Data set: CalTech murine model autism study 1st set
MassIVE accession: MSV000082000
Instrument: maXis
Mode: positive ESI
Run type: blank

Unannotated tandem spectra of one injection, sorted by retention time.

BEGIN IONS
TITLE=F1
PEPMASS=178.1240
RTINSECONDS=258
91.055 40
94.901 51
119.052 216
129.053 49
143.974 55
146.967 77
153.939 40
155.919 40
155.979 101
171.949 44
175.095 64
178.124 999
END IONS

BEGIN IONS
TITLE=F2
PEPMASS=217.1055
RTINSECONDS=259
93.067 73
118.965 73
133.935 103
151.940 121
155.977 85
158.998 51
171.935 76
175.992 67
176.957 73
192.912 67
192.967 124
217.108 999
END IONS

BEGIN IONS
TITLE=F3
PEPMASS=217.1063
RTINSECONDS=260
115.055 75
133.931 95
135.925 85
136.994 140
139.022 215
151.017 75
151.940 200
170.038 205
174.098 165
174.956 155
176.949 110
177.011 140
209.899 115
217.105 999
END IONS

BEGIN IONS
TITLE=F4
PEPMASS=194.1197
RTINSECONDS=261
135.044 75
150.109 103
152.934 130
172.985 107
179.996 138
189.051 83
194.121 999
END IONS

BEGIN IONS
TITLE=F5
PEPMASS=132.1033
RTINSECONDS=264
86.098 469
100.018 212
111.020 261
112.021 118
112.908 126
113.969 110
115.968 114
119.018 147
120.028 106
120.046 135
120.965 98
123.965 118
132.103 999
END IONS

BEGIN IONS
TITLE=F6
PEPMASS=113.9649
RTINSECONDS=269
90.004 172
90.948 252
108.019 166
110.020 136
113.966 999
END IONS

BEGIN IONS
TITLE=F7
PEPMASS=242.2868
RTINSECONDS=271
122.105 120
142.969 82
174.904 109
178.078 71
184.955 65
192.915 53
200.973 79
205.934 41
206.997 85
207.029 62
214.983 41
218.915 71
223.114 91
236.882 82
242.286 999
END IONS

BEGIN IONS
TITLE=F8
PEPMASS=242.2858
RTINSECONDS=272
85.104 54
118.933 60
165.981 65
177.034 36
184.886 36
195.968 40
200.967 118
201.968 51
220.020 45
238.938 76
242.289 999
END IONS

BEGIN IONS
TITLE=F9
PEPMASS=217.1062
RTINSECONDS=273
92.905 60
126.087 133
135.119 106
135.924 83
140.998 66
152.939 80
152.968 90
153.935 76
155.961 93
172.101 183
174.957 193
192.018 83
193.967 76
195.096 100
209.981 83
210.991 90
217.107 999
END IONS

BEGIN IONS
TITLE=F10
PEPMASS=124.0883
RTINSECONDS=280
83.929 666
106.023 999
115.962 333
END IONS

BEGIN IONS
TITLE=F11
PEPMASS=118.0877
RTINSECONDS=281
94.949 116
113.964 50
115.967 52
116.047 54
118.087 999
END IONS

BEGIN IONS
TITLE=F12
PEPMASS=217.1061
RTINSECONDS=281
98.989 115
133.929 105
135.929 144
151.942 36
156.889 72
174.955 154
187.871 65
197.128 69
217.107 999
END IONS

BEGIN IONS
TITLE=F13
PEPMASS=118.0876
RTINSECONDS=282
76.934 90
94.945 76
96.940 55
103.020 90
104.022 90
118.088 999
END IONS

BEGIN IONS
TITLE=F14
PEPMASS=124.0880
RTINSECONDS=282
80.054 149
90.953 110
115.968 208
116.974 259
124.087 999
END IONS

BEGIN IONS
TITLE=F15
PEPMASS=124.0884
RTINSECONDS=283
83.058 76
99.951 124
107.060 207
113.963 269
115.965 117
119.012 338
124.089 999
END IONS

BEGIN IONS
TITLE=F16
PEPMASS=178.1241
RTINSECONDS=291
102.949 77
109.100 60
119.048 180
149.012 215
155.979 129
158.950 49
159.009 69
159.948 57
171.949 100
178.125 999
END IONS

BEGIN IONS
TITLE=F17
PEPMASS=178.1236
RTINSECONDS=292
114.975 58
119.056 116
137.917 49
143.975 39
149.942 60
150.011 28
155.977 169
158.987 58
165.061 92
167.023 64
170.983 49
172.952 54
178.124 999
END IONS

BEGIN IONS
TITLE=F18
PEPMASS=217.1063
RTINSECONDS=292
75.926 161
133.930 105
133.977 90
135.919 50
170.876 71
176.178 47
176.827 43
194.967 59
196.861 59
214.010 81
217.104 999
END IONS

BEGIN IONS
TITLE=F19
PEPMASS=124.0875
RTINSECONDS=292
80.048 133
84.983 266
90.947 167
96.045 483
106.034 316
116.973 333
124.088 999
END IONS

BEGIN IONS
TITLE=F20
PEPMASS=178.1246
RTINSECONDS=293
98.981 85
119.052 155
131.086 88
132.070 57
135.983 62
136.954 67
147.081 52
152.968 47
165.044 72
171.979 28
178.124 999
END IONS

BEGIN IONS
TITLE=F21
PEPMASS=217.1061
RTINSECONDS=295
111.986 49
119.086 47
125.008 64
131.002 76
133.933 113
136.080 68
151.941 90
154.900 66
157.967 57
167.018 25
167.138 45
169.951 31
174.959 92
177.004 68
177.052 96
182.106 70
189.085 64
192.910 76
192.976 103
194.960 35
210.985 47
217.106 999
END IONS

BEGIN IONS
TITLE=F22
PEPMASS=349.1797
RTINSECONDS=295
82.027 59
91.056 54
137.098 66
204.143 86
227.191 69
262.919 64
266.952 47
277.951 54
281.899 32
284.951 44
287.124 54
290.058 101
305.940 64
310.848 61
345.986 39
347.032 56
349.177 999
END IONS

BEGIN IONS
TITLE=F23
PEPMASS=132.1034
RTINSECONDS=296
76.934 89
86.098 688
88.004 86
90.906 103
99.016 112
111.009 179
112.015 46
112.052 73
113.963 245
120.027 172
121.015 112
132.103 999
END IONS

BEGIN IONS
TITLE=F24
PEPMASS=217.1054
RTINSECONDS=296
83.085 92
98.987 65
132.991 80
147.991 43
153.944 62
155.973 71
158.088 59
192.976 105
198.151 92
199.079 120
200.108 71
217.107 999
END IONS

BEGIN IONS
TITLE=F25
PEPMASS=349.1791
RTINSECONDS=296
126.871 40
200.910 68
211.928 80
227.148 71
236.901 68
261.867 94
265.943 134
268.028 60
270.092 43
281.103 57
297.921 91
303.951 48
347.172 65
349.182 999
END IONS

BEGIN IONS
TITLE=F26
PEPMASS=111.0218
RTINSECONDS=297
79.001 219
86.994 228
87.104 63
88.006 491
96.011 428
97.011 831
98.024 124
99.016 342
99.950 54
100.014 507
106.016 999
109.022 241
END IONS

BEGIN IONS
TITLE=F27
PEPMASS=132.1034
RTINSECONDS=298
86.095 635
88.007 94
92.954 111
112.969 103
121.966 56
132.103 999
END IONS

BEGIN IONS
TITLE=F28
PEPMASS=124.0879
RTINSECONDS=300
80.049 153
124.089 999
END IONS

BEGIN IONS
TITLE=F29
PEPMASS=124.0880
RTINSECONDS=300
80.053 287
100.054 275
105.935 287
115.968 999
END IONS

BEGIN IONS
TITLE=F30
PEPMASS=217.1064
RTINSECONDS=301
79.056 77
124.983 86
135.925 71
150.959 80
151.943 71
172.985 68
174.961 89
178.987 98
191.976 34
195.021 80
197.027 77
217.106 999
END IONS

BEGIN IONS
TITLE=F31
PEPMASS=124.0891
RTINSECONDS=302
80.047 108
96.047 89
99.953 103
102.955 150
110.033 174
113.964 108
124.088 999
END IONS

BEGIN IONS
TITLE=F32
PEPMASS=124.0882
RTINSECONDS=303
113.967 136
116.975 119
124.089 999
END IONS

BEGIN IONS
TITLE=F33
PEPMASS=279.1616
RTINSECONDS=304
143.087 89
148.955 86
149.024 999
150.033 92
175.853 72
192.914 103
201.092 116
205.110 106
213.887 51
213.923 79
220.135 140
220.886 92
236.925 89
238.931 51
239.007 89
241.007 96
254.942 72
END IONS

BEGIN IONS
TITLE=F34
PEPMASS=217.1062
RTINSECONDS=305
116.003 85
133.928 64
135.930 76
139.999 73
145.102 97
147.977 97
151.930 54
151.948 97
155.978 67
158.096 58
167.025 67
174.954 64
189.126 79
192.915 79
193.006 67
207.876 64
209.985 79
210.912 82
217.104 999
END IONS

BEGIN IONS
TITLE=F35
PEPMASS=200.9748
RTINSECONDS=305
89.060 144
119.955 134
125.023 55
128.937 164
133.961 114
144.924 94
158.978 89
159.946 94
159.975 159
176.020 134
177.958 999
187.119 129
195.964 348
195.988 124
196.967 114
END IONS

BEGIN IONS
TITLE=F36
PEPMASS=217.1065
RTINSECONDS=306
126.054 83
131.986 75
133.936 61
133.958 77
158.013 72
170.015 72
170.089 47
176.948 163
177.021 72
181.001 72
193.999 72
194.965 77
194.983 77
210.925 55
213.264 64
213.986 91
217.104 999
END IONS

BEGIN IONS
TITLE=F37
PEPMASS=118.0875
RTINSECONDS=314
101.060 49
115.055 49
115.963 54
118.088 999
END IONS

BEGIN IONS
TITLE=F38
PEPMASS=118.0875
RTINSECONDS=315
76.076 57
78.932 48
90.949 39
98.979 64
104.019 69
106.026 71
118.088 999
END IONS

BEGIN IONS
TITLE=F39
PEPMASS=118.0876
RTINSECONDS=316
75.938 55
76.931 55
85.914 79
85.947 131
87.936 76
91.057 97
118.088 999
END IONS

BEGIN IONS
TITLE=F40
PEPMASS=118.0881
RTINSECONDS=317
76.936 100
85.947 32
93.962 52
95.020 48
98.976 46
104.937 55
118.087 999
END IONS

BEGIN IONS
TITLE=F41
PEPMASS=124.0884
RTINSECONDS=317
108.073 165
113.963 147
118.037 223
124.086 999
END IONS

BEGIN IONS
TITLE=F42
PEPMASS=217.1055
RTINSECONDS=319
84.959 66
135.925 62
139.998 84
144.062 87
151.983 66
174.957 106
177.959 72
211.015 72
211.894 91
214.025 78
215.138 81
217.107 999
END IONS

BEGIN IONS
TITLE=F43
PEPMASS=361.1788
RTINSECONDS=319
115.054 82
133.972 69
143.119 46
154.089 92
164.083 85
202.983 99
236.939 66
263.058 39
278.978 59
308.165 39
308.784 59
319.033 62
320.894 39
339.199 53
353.003 56
357.947 62
361.174 999
END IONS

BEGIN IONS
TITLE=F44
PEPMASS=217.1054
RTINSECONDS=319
86.033 105
133.927 85
135.932 69
149.013 98
151.942 75
159.079 128
174.955 85
174.989 75
175.959 102
193.997 69
200.929 72
212.999 49
217.106 999
END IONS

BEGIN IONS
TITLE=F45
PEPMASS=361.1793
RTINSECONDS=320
105.071 88
135.977 66
146.959 92
163.072 81
183.109 162
222.070 44
242.855 70
278.224 100
296.848 92
302.881 103
304.926 88
311.194 63
312.939 66
314.174 111
314.965 55
322.701 88
324.814 100
332.028 177
334.924 74
341.941 85
361.177 999
END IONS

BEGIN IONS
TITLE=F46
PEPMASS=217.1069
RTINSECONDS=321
101.060 44
113.024 54
131.077 65
133.932 117
133.966 62
133.976 70
134.961 80
140.996 57
151.938 57
153.935 62
160.114 67
174.956 34
175.100 91
194.120 67
214.154 65
217.105 999
END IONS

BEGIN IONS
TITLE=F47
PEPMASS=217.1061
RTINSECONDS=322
122.979 118
133.931 149
133.955 47
135.950 98
149.016 88
151.943 182
174.961 199
175.984 67
176.960 91
177.015 71
184.074 81
192.965 88
192.984 78
202.894 74
217.106 999
END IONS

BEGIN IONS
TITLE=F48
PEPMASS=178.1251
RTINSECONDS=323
109.067 78
119.046 178
131.020 36
137.973 55
141.004 71
141.937 81
146.951 62
147.082 88
150.016 101
153.939 146
155.934 107
159.006 42
178.123 999
END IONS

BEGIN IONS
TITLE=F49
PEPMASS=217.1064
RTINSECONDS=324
74.929 63
115.964 59
133.925 96
135.924 136
151.925 88
157.089 103
159.005 122
171.980 63
174.903 100
174.963 136
176.952 55
176.981 133
193.998 41
194.905 52
217.108 999
END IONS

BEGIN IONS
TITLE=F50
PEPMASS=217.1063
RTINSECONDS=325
98.976 93
133.935 113
147.972 133
156.891 93
159.123 138
169.951 53
174.900 150
174.961 105
176.973 133
182.107 113
194.000 125
215.037 109
217.108 999
END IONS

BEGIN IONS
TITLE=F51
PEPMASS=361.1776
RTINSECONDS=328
157.001 39
163.075 32
167.976 38
171.085 47
190.094 36
229.976 57
248.831 52
251.911 39
257.063 48
271.911 41
276.940 38
317.871 36
318.169 86
319.876 45
320.844 75
327.273 32
338.016 73
340.391 47
349.909 50
354.828 38
359.099 23
359.368 106
361.180 999
END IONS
